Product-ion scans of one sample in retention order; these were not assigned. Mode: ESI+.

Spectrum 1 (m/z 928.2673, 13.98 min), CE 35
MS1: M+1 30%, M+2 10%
308.1216 (408)  481.1304 (132)  604.2764 (274)  613.4128 (229)  654.7127 (598)
663.4258 (290)  796.3344 (1000)  891.1709 (245)  909.3132 (143)

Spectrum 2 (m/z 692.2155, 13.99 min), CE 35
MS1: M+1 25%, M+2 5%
246.3020 (260)  262.2317 (164)  307.1225 (164)  308.1782 (311)  319.0497 (106)
324.1178 (178)  399.3796 (288)  444.1700 (594)  461.5149 (73)  478.0735 (163)
488.8871 (123)  490.4483 (278)  491.2610 (258)  494.3225 (83)  516.6188 (759)
560.3298 (261)  561.3029 (377)  575.6738 (106)  588.5360 (651)  604.6768 (207)
628.3572 (81)  673.4014 (589)  674.5312 (1000)

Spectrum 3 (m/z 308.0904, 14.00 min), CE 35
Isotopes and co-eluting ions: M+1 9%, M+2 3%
116.0084 (18)  143.9414 (19)  145.0623 (13)  161.9507 (270)  163.0521 (188)
178.9987 (1000)  180.0029 (695)  232.9952 (103)  234.1122 (162)  245.9662 (16)
273.1313 (21)  290.0688 (20)  291.1304 (80)  292.1808 (20)

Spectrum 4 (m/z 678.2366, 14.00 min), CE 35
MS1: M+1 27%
223.0017 (320)  272.0406 (270)  286.1761 (472)  337.2086 (211)  353.1228 (92)
354.1001 (225)  371.0953 (463)  393.0902 (441)  406.2263 (618)  431.3676 (98)
434.2311 (92)  448.0889 (177)  458.3230 (144)  485.3514 (126)  498.4683 (233)
502.2299 (578)  511.4290 (339)  635.5054 (158)  646.5132 (362)  647.9319 (100)
649.5512 (352)  653.0297 (401)  655.4410 (389)  659.3946 (458)  660.4633 (515)
669.2285 (1000)

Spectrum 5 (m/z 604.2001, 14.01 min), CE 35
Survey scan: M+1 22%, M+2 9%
245.1087 (515)  326.2144 (122)  335.1464 (216)  359.7235 (183)  372.9896 (119)
375.2015 (121)  377.1593 (414)  380.3704 (136)  418.8472 (159)  440.0953 (174)
441.3755 (319)  452.2369 (126)  454.1265 (194)  456.2620 (122)  457.3398 (298)
471.7319 (253)  490.2094 (584)  539.1923 (127)  540.4459 (251)  551.4929 (153)
555.8549 (247)  560.3039 (119)  568.1758 (124)  571.0742 (230)  571.7840 (372)
585.3532 (709)  586.3327 (1000)  594.7790 (168)

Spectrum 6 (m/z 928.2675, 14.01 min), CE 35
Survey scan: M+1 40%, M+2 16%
308.0397 (787)  355.2313 (255)  438.4686 (226)  454.6708 (259)  465.3621 (804)
484.7491 (201)  487.5472 (226)  521.4687 (222)  532.1589 (137)  569.1332 (153)
585.4188 (156)  595.1650 (308)  613.2304 (990)  634.2048 (213)  635.7831 (154)
638.3205 (191)  663.1924 (161)  664.5143 (1000)  724.0303 (101)  794.9470 (251)
796.4760 (548)  804.0779 (405)  811.3697 (174)  822.2427 (108)  847.3953 (143)
850.4905 (96)  864.4992 (110)  883.6695 (179)

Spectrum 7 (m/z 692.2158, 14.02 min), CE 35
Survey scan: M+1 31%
221.9920 (96)  248.2209 (125)  330.3789 (233)  338.3060 (320)  348.2653 (91)
350.9141 (112)  354.3011 (146)  386.2444 (308)  420.3746 (360)  426.3303 (164)
478.3412 (118)  486.3287 (337)  491.2269 (1000)  511.9346 (368)  525.4687 (198)
530.0081 (291)  537.0346 (118)  546.1976 (126)  560.5444 (149)  572.1192 (506)
584.3094 (156)  593.2431 (368)  631.7667 (164)  646.4880 (191)  647.9890 (188)
673.7838 (97)  674.5334 (95)  675.4069 (97)

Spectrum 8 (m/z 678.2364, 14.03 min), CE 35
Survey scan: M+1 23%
293.3084 (275)  332.1340 (220)  377.2059 (427)  398.0296 (395)  407.7684 (468)
416.3420 (167)  435.4033 (214)  440.1090 (686)  447.4935 (509)  478.7267 (239)
487.4872 (477)  503.6151 (311)  513.7801 (753)  519.3303 (224)  527.0584 (266)
532.3956 (306)  534.4416 (338)  543.1782 (594)  545.3831 (571)  546.3162 (343)
563.4911 (769)  602.6085 (202)  606.5411 (581)  642.2249 (1000)  646.5001 (225)
659.6479 (890)  660.3372 (633)  669.8950 (583)

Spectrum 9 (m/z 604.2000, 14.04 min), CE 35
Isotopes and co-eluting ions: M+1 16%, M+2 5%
231.9684 (615)  310.0844 (203)  329.9810 (202)  351.1791 (280)  377.3598 (1000)
393.8608 (215)  410.1745 (539)  415.0474 (213)  427.1756 (262)  428.0924 (243)
436.1385 (255)  440.2374 (289)  441.3542 (652)  457.2855 (232)  470.4354 (207)
471.2285 (268)  472.2294 (554)  489.2507 (633)  490.1674 (804)  529.4958 (238)
536.5680 (393)  560.4367 (389)  567.6182 (260)  571.5735 (856)  575.4706 (348)
579.6133 (195)  585.5511 (793)  586.3401 (904)

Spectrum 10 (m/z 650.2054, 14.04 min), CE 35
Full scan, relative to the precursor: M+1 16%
248.1373 (234)  296.7690 (213)  305.0762 (272)  308.1834 (460)  312.2619 (155)
323.7751 (155)  351.3301 (532)  353.0854 (211)  439.8603 (187)  464.5656 (677)
480.6758 (273)  486.7217 (229)  487.3969 (321)  488.5587 (280)  513.1341 (227)
514.2662 (776)  515.2390 (769)  516.2144 (210)  518.3780 (274)  531.3340 (239)
544.9977 (215)  549.2307 (250)  586.6795 (274)  605.2022 (286)  613.2225 (260)
631.0402 (798)  631.6724 (588)  632.3715 (1000)

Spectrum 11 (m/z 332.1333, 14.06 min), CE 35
108.0494 (24)  136.0164 (18)  151.9777 (77)  170.0752 (80)  314.1522 (1000)

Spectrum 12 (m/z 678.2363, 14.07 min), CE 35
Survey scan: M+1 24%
244.8878 (205)  325.2307 (522)  346.1230 (313)  347.9959 (165)  351.7430 (153)
375.3953 (216)  417.4482 (446)  425.4042 (331)  433.4224 (485)  440.1944 (218)
464.3728 (167)  478.5080 (421)  484.2817 (223)  509.4250 (259)  510.3167 (298)
522.4330 (253)  525.1915 (265)  529.6703 (299)  546.4283 (1000)  563.3212 (162)
599.4125 (345)  603.4772 (197)  616.3065 (336)  624.3120 (203)  640.0146 (436)
653.0140 (601)  659.3146 (256)  660.2536 (738)

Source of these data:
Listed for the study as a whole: Petroselinum crispum, blank sample
MS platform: LTQ-FT (Thermo Fisher Scientific)
Sample: organism: Petroselinum crispum; tissue: shoot; treatment: cultivation shelf grown
Dataset: LC-MS analysis of parsley
